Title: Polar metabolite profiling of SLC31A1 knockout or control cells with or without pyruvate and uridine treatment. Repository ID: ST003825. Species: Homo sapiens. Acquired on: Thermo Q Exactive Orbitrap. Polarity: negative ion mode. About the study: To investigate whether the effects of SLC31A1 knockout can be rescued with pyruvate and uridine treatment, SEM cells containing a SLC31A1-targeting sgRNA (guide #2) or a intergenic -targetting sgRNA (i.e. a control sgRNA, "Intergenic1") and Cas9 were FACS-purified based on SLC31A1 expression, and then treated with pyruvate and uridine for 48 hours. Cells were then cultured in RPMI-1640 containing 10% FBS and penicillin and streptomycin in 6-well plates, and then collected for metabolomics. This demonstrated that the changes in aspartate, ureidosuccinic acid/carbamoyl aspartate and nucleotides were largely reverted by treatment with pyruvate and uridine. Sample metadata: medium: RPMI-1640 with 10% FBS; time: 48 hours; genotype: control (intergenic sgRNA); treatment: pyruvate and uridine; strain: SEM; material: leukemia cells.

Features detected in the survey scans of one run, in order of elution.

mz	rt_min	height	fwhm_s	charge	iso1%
225.969	17.77	2.2e5	19	-	-
698.277	17.77	1.9e5	6	-	-
73.978	17.77	1.3e5	6	-	-
70.312	17.77	1.2e5	13	-	-
82.087	17.77	9.2e4	9	-	-
478.858	17.77	8.5e4	10	-	-
144.975	17.79	1.5e6	13	-	-
719.767	17.79	7.1e5	20	-	-
860.053	17.79	6.8e5	16	-	-
228.943	17.79	4.9e5	9	-	-
123.971	17.79	4.2e5	25	-	-
706.783	17.79	2.6e5	22	-	-
163.015	17.79	2.6e5	28	-	-
944.027	17.79	2.4e5	19	-	-
909.038	17.79	2.3e5	9	-	-
229.023	17.79	2.0e5	10	-	-
103.413	17.79	1.9e5	7	-	-
378.886	17.79	1.7e5	9	-	-
262.919	17.79	1.5e5	12	-	-
984.179	17.79	1.5e5	7	-	-
350.929	17.79	1.0e5	6	-	-
73.727	17.79	7.5e4	6	-	-
392.855	17.81	3.0e5	22	-	-
96.988	17.81	1.4e6	35	-	-
206.950	17.81	1.1e6	31	-	-
336.901	17.81	9.9e5	26	-	-
560.318	17.81	7.9e5	16	-	-
838.063	17.81	7.5e5	22	-	-
246.898	17.81	5.8e5	19	-	-
295.405	17.81	5.6e5	22	-	-
286.891	17.81	5.5e5	19	-	-
352.863	17.81	4.8e5	19	-	-
190.944	17.81	4.6e5	31	-	-
99.006	17.81	4.0e5	19	-	-
185.976	17.81	3.4e5	32	-	-
580.314	17.81	3.2e5	11	2	64
294.887	17.81	3.0e5	9	-	-
726.780	17.81	2.9e5	23	-	-
168.962	17.81	2.6e5	22	-	-
458.827	17.81	2.5e5	16	-	-
315.402	17.81	2.4e5	17	-	-
590.816	17.81	2.1e5	18	-	-
211.953	17.81	2.0e5	20	-	-
628.831	17.81	1.9e5	22	-	-
375.870	17.81	1.6e5	10	-	-
694.804	17.81	1.4e5	20	-	-
103.028	17.81	1.4e5	18	-	-
123.003	17.81	1.4e5	28	-	-
483.874	17.81	1.3e5	16	-	-
648.120	17.81	1.3e5	10	-	-
401.081	17.81	1.2e5	11	-	-
383.889	17.81	1.2e5	20	-	-
85.752	17.81	1.1e5	7	-	-
295.039	17.81	1.1e5	17	-	-
349.390	17.81	1.1e5	4	-	-
335.931	17.81	1.1e5	20	-	-
403.878	17.81	1.0e5	25	-	-
434.856	17.81	8.5e4	6	-	-
296.920	17.83	7.1e5	20	-	-
244.963	17.83	4.2e5	27	-	-
548.828	17.83	2.7e5	25	-	-
601.806	17.83	1.3e5	7	-	-
417.903	17.83	1.0e5	20	-	-
441.894	17.83	9.1e4	23	-	-
227.948	17.84	1.2e6	23	1	13
348.888	17.84	1.1e6	20	-	-
164.964	17.84	8.2e5	34	-	-
362.891	17.84	6.9e5	19	-	-
162.953	17.84	5.4e5	19	-	-
739.262	17.84	5.3e5	25	2	71
792.246	17.84	4.7e5	18	-	-
270.929	17.84	4.4e5	19	-	-
402.884	17.84	3.9e5	19	-	-
400.841	17.84	3.7e5	19	-	-
481.887	17.84	3.1e5	25	-	-
878.215	17.84	3.1e5	16	-	-
838.396	17.84	2.9e5	10	-	-
865.730	17.84	2.4e5	6	-	-
129.031	17.84	2.4e5	4	-	-
898.210	17.84	2.3e5	13	-	-
388.888	17.84	2.2e5	11	-	-
767.751	17.84	2.2e5	7	-	-
82.973	17.84	2.1e5	32	-	-
377.910	17.84	1.9e5	8	-	-
454.852	17.84	1.9e5	8	-	-
182.923	17.84	1.9e5	26	-	-
220.919	17.84	1.9e5	13	-	-
661.451	17.84	1.8e5	13	-	-
718.271	17.84	1.8e5	6	-	-
70.313	17.84	1.6e5	9	-	-
182.989	17.84	1.6e5	34	-	-
527.330	17.84	1.6e5	7	-	-
205.974	17.84	1.5e5	18	-	-
360.894	17.84	1.4e5	20	-	-
268.973	17.84	1.2e5	16	-	-
611.814	17.84	1.1e5	12	-	-
460.825	17.84	1.0e5	6	-	-
465.856	17.86	8.0e5	22	1	12
343.897	17.86	5.5e5	25	-	-
684.112	17.86	1.4e5	13	-	-
